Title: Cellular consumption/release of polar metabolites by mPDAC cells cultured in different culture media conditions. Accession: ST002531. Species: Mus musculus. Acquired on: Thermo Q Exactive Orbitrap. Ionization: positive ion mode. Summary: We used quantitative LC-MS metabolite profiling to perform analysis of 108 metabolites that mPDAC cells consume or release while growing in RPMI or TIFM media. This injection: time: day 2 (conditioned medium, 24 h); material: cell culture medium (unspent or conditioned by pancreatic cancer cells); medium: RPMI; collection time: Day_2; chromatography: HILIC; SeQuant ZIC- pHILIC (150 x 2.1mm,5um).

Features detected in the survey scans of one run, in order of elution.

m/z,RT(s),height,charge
212.165,336,5.0e4,-
192.143,337,1.4e5,-
214.065,337,1.3e5,-
139.098,337,1.1e5,-
106.537,337,8.2e4,-
205.119,337,7.2e4,-
234.918,337,6.8e4,-
189.074,339,3.8e5,-
184.118,339,1.1e5,-
156.102,339,5.5e4,-
203.115,339,5.2e4,-
194.103,339,4.9e4,-
656.893,340,7.0e4,-
294.105,340,5.6e4,-
103.956,340,5.3e4,-
182.118,340,5.2e4,-
278.150,341,1.3e5,-
115.123,341,1.1e5,-
177.124,341,8.5e4,-
266.183,341,6.9e4,-
405.201,341,6.1e4,-
297.218,341,5.0e4,-
146.082,342,2.1e5,-
86.097,342,1.1e5,-
335.049,342,6.8e4,-
211.130,343,6.5e5,-
233.112,343,2.3e5,-
294.101,343,6.7e4,-
246.135,343,6.2e4,-
258.134,345,4.9e5,1
316.137,345,4.4e5,-
274.142,345,4.0e5,-
135.067,345,9.8e4,-
322.911,345,7.6e4,-
397.199,345,7.4e4,-
291.169,345,5.2e4,-
74.097,346,5.8e5,-
73.538,346,1.8e5,-
216.135,346,1.4e5,-
320.109,346,8.5e4,-
